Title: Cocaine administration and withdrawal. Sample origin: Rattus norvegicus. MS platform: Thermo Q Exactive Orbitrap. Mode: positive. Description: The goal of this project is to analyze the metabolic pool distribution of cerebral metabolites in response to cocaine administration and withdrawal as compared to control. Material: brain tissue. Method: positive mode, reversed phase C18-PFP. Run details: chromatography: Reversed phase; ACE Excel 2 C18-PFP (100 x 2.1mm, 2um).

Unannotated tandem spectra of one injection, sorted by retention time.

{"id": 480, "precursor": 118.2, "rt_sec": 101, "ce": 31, "peakList": [[72.1,100]]}

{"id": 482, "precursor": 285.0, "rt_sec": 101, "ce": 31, "peakList": [[153.2,100]]}

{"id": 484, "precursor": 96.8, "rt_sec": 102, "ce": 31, "peakList": [[55.0,45],[67.3,29],[68.4,22],[69.2,100],[79.1,64],[96.8,5]]}

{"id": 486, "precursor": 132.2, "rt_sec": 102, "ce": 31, "peakList": [[86.3,100]]}

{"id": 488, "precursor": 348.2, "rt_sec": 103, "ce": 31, "peakList": [[209.1,3],[238.1,2],[267.2,6],[285.0,50],[286.1,4],[301.2,3],[302.2,25],[312.5,3],[313.1,31],[319.1,3],[329.1,14],[330.2,100],[331.0,95],[332.1,5]]}

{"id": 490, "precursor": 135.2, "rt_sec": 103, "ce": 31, "peakList": [[89.3,100]]}

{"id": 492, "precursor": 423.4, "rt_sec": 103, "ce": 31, "peakList": [[136.2,48],[156.1,10],[207.1,100],[208.1,18],[235.1,90],[236.1,11],[271.2,15],[280.2,15],[337.6,9],[338.3,7],[404.1,9],[405.4,46],[406.2,12],[414.4,8]]}

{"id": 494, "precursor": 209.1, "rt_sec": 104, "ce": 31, "peakList": [[192.1,100]]}

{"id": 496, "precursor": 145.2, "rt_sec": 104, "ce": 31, "peakList": [[85.1,100],[86.1,6],[99.1,3],[103.1,4],[127.0,47]]}

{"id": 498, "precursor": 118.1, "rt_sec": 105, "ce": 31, "peakList": [[72.1,100]]}

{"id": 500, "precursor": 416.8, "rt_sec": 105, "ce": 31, "peakList": [[192.2,23],[209.1,100],[254.3,3],[329.2,3],[357.5,3],[370.2,3],[372.5,6],[388.1,3],[398.1,10],[399.1,7],[400.1,8],[401.3,4],[406.9,4],[408.8,5]]}

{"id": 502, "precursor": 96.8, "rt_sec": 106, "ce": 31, "peakList": [[55.1,14],[66.2,2],[69.1,100],[79.1,38]]}

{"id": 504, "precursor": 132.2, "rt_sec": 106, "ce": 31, "peakList": [[86.2,100]]}

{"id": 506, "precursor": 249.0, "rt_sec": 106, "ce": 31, "peakList": [[120.1,18],[137.3,3],[144.0,29],[161.0,22],[189.1,3],[203.0,8],[207.2,24],[221.2,2],[231.0,100]]}

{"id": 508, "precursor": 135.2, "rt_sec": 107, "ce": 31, "peakList": [[89.2,100]]}

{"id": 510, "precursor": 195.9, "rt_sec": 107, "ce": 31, "peakList": [[70.1,6],[89.1,26],[107.1,3],[133.1,28],[137.1,10],[138.2,44],[149.1,37],[150.1,5],[151.1,8],[154.2,45],[163.9,100],[177.1,17],[178.1,25],[179.0,7]]}

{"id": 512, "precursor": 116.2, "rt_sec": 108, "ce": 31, "peakList": [[70.1,100],[84.1,10],[88.2,2],[97.1,3]]}

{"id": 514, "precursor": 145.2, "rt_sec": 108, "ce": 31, "peakList": [[85.1,100],[86.1,7],[99.2,2],[103.2,5],[127.1,46]]}

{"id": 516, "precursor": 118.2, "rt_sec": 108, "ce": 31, "peakList": [[72.1,100]]}

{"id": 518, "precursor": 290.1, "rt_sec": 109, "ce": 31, "peakList": [[171.1,3],[272.2,100]]}

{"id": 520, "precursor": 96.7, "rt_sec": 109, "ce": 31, "peakList": [[55.2,21],[67.3,6],[69.2,89],[79.1,100],[82.1,5]]}

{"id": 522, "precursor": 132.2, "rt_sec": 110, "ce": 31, "peakList": [[86.2,100]]}

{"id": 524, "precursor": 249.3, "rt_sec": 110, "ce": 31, "peakList": [[81.1,11],[85.2,25],[95.1,19],[109.2,6],[113.0,27],[121.2,6],[122.1,20],[137.2,100],[138.2,12],[176.1,6],[178.2,44],[179.2,9],[221.2,20],[249.2,25]]}

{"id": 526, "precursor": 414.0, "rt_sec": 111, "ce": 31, "peakList": [[130.2,2],[137.1,14],[200.1,7],[218.1,4],[224.1,16],[242.0,24],[260.0,34],[277.9,100]]}

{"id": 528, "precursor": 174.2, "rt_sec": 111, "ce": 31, "peakList": [[127.2,18],[128.3,100],[157.1,3]]}

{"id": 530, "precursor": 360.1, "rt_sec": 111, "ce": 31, "peakList": [[124.1,3],[180.1,3],[198.1,100]]}

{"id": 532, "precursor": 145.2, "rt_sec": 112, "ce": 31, "peakList": [[85.1,100],[86.2,7],[98.2,4],[99.2,6],[103.1,4],[127.0,52]]}

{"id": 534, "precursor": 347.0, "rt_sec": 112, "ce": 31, "peakList": [[128.2,5],[174.2,100]]}

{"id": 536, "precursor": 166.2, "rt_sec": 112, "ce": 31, "peakList": [[120.2,100],[149.1,2]]}

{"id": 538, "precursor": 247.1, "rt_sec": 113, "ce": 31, "peakList": [[72.1,14],[118.1,100],[164.0,3],[184.2,6],[229.2,9],[230.2,35]]}

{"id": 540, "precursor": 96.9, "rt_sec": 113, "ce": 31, "peakList": [[55.3,27],[69.1,100],[79.1,88]]}

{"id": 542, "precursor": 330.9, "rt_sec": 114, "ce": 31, "peakList": [[120.2,6],[166.1,100]]}

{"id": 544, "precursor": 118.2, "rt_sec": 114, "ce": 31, "peakList": [[72.1,100]]}

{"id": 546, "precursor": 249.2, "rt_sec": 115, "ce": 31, "peakList": [[81.2,14],[85.1,24],[95.1,21],[109.1,7],[113.1,30],[121.2,7],[122.1,20],[137.1,100],[138.2,12],[176.1,7],[178.2,40],[179.2,8],[221.2,19],[249.2,26]]}

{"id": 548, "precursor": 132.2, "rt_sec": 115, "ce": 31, "peakList": [[86.2,100]]}

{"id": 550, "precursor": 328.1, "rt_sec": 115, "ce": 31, "peakList": [[310.2,100]]}

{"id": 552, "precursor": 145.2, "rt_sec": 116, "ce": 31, "peakList": [[85.1,100],[86.1,6],[99.2,4],[103.1,5],[127.0,46]]}

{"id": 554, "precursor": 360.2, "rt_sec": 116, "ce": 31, "peakList": [[124.1,4],[180.1,4],[198.1,100]]}

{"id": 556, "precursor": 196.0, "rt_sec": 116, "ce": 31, "peakList": [[58.1,9],[70.1,11],[89.2,41],[107.1,4],[133.1,41],[138.2,25],[151.1,11],[154.2,7],[163.9,100],[167.1,3],[168.2,3],[177.1,26],[178.1,17],[179.2,5]]}

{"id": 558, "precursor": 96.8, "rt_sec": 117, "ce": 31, "peakList": [[55.3,31],[69.2,100],[78.1,5],[79.1,65],[97.1,4]]}

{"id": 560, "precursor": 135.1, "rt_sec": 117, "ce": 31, "peakList": [[89.1,100]]}

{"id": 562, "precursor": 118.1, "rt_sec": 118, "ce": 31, "peakList": [[72.1,100]]}

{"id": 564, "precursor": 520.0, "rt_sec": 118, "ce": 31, "peakList": [[154.1,3],[196.1,100],[357.4,3],[358.1,24]]}

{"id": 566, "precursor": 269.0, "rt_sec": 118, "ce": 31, "peakList": [[206.1,14],[223.1,28],[252.0,100],[253.1,2]]}

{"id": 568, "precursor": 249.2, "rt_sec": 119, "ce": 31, "peakList": [[81.1,14],[85.2,22],[95.1,17],[109.0,7],[113.1,21],[121.1,5],[122.2,17],[137.1,100],[138.1,10],[176.2,6],[178.2,40],[179.2,8],[221.2,21],[249.3,18]]}

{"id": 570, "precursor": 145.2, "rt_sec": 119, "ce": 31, "peakList": [[85.1,100],[86.1,6],[99.1,3],[103.2,5],[127.0,48]]}

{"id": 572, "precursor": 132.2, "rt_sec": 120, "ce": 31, "peakList": [[86.1,100]]}

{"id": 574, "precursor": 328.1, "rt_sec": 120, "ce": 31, "peakList": [[304.3,3],[310.1,100]]}

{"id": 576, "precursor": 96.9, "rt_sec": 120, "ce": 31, "peakList": [[55.3,35],[67.2,11],[68.0,14],[69.1,85],[79.1,100]]}

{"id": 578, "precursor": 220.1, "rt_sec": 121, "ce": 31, "peakList": [[72.1,3],[90.1,38],[116.1,5],[174.2,3],[184.1,25],[202.1,100]]}

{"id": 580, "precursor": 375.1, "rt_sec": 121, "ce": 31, "peakList": [[340.2,71],[357.2,25],[358.0,100]]}

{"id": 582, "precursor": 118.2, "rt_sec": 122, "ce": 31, "peakList": [[72.1,100]]}

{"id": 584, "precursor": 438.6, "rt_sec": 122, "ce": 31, "peakList": [[196.1,37],[223.3,32],[276.1,21],[309.1,30],[337.3,41],[354.3,28],[379.3,42],[395.2,28],[411.3,27],[419.4,35],[420.2,59],[421.3,100],[429.0,52],[430.2,27]]}

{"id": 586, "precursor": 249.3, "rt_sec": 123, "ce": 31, "peakList": [[81.1,14],[85.1,21],[95.2,19],[113.1,25],[121.1,8],[122.2,16],[137.1,100],[138.2,10],[176.1,7],[178.1,40],[179.1,9],[220.2,7],[221.2,17],[249.2,21]]}

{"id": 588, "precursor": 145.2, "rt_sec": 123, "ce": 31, "peakList": [[85.1,100],[86.1,6],[99.2,3],[103.2,5],[126.5,3],[127.1,42]]}

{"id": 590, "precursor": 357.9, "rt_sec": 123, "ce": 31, "peakList": [[137.1,3],[196.1,100],[245.1,2],[272.3,4],[284.7,3],[311.2,3],[313.4,3],[314.2,2],[329.3,3],[339.5,6],[340.2,36],[341.1,3],[346.5,2],[349.4,2]]}

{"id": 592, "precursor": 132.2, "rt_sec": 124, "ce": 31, "peakList": [[86.1,100]]}

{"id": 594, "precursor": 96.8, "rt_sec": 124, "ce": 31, "peakList": [[55.2,37],[68.1,28],[69.2,83],[79.2,100],[80.2,11]]}

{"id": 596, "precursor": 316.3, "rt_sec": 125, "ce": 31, "peakList": [[159.2,4],[176.2,12],[184.2,3],[216.2,100],[217.2,7],[260.1,4]]}

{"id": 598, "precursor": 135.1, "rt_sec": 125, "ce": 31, "peakList": [[89.3,100],[107.1,2]]}

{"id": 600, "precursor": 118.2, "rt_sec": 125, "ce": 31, "peakList": [[72.1,100]]}

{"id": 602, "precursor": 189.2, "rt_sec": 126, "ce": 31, "peakList": [[132.2,21],[143.1,100],[171.0,59]]}

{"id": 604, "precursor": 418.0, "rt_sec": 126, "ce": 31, "peakList": [[173.1,6],[223.1,11],[349.3,7],[355.2,14],[378.7,8],[384.3,57],[387.9,33],[391.9,8],[393.7,12],[399.3,24],[400.1,100],[401.1,10],[403.4,12],[406.9,60]]}

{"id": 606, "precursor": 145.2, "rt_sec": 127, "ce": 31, "peakList": [[85.1,100],[86.2,6],[99.1,2],[103.1,5],[127.0,43]]}

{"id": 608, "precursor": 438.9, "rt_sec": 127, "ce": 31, "peakList": [[135.1,3],[152.1,33],[153.2,3],[176.1,2],[194.2,3],[206.1,2],[223.2,100],[224.2,12],[355.7,3],[361.0,4]]}

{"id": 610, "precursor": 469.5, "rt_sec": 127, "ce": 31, "peakList": [[157.2,60],[158.2,9],[185.0,100],[186.1,11],[235.0,4],[256.2,12],[337.7,3],[348.1,4],[419.1,5],[446.9,5],[448.1,11],[450.2,11],[451.4,28],[454.3,16]]}

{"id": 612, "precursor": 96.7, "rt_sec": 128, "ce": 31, "peakList": [[55.1,26],[68.4,38],[69.2,100],[79.2,96]]}

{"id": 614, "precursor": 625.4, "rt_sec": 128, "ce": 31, "peakList": [[256.2,8],[419.1,14],[503.3,40],[504.0,36],[532.1,8],[540.1,15],[563.3,7],[564.0,100],[572.0,27],[579.8,14],[602.1,7],[607.5,30],[609.9,10],[613.5,10]]}

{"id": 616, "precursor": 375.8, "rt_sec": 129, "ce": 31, "peakList": [[157.2,100],[185.0,96],[186.1,13],[207.2,39],[235.1,55],[242.1,27],[252.8,29],[330.7,15],[335.0,22],[336.3,29],[340.1,39],[358.1,85],[361.5,15],[364.6,18]]}

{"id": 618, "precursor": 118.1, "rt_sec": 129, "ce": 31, "peakList": [[72.2,100]]}

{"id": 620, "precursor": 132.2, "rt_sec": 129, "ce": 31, "peakList": [[86.2,100]]}

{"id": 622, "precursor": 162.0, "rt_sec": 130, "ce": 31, "peakList": [[87.2,18],[115.3,19],[116.1,38],[117.2,19],[119.1,17],[129.0,20],[130.0,50],[132.1,24],[133.1,28],[134.2,22],[143.0,77],[144.1,100],[145.1,64],[162.1,34]]}

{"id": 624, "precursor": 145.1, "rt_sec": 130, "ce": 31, "peakList": [[85.1,100],[86.1,6],[99.1,3],[103.2,5],[127.0,46]]}

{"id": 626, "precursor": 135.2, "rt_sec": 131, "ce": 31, "peakList": [[89.1,100],[107.2,3]]}

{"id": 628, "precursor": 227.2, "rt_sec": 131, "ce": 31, "peakList": [[100.1,6],[117.2,2],[129.2,5],[209.2,100],[210.3,5]]}

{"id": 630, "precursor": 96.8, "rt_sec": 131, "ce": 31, "peakList": [[55.2,34],[67.1,5],[68.0,10],[69.2,82],[70.2,9],[79.1,100]]}

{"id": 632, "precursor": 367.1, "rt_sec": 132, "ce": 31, "peakList": [[229.2,11],[271.2,4],[331.1,11],[349.1,100]]}

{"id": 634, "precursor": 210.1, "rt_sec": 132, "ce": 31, "peakList": [[191.1,28],[192.1,100],[193.1,42]]}

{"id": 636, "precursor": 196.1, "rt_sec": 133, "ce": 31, "peakList": [[137.1,43],[154.1,100],[164.0,3],[179.1,6]]}

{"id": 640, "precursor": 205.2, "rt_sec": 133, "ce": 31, "peakList": [[188.1,100]]}

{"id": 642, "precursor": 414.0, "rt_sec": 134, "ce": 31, "peakList": [[146.2,3],[188.1,32],[191.2,5],[192.2,18],[193.2,7],[205.1,91],[210.1,100]]}

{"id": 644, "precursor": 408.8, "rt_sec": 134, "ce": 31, "peakList": [[188.1,22],[205.2,100]]}

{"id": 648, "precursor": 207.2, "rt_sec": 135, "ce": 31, "peakList": [[189.1,100],[190.1,15]]}

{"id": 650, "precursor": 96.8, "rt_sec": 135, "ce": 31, "peakList": [[55.4,100]]}

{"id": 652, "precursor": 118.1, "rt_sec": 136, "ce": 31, "peakList": [[72.1,100]]}

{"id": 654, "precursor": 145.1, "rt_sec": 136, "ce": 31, "peakList": [[85.1,100],[86.1,7],[99.1,2],[103.2,5],[118.0,12],[127.1,47]]}

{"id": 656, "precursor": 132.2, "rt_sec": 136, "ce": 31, "peakList": [[86.1,100]]}

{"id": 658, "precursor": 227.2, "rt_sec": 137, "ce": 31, "peakList": [[100.2,6],[209.2,100],[210.2,4]]}

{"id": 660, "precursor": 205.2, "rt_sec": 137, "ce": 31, "peakList": [[170.2,2],[186.2,3],[187.4,13],[188.1,100]]}

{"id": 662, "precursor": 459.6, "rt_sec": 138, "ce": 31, "peakList": [[156.1,48],[368.1,63],[377.3,15],[394.0,11],[395.1,7],[412.4,19],[426.9,18],[427.6,7],[438.0,6],[441.4,6],[443.1,34],[443.9,10],[446.1,34],[450.7,100]]}

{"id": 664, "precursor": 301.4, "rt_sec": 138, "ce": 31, "peakList": [[101.2,8],[145.2,46],[146.1,6],[159.2,19],[160.1,23],[201.2,59],[202.2,13],[203.2,22],[220.2,25],[229.2,10],[230.2,16],[242.2,7],[244.2,100],[245.2,22]]}
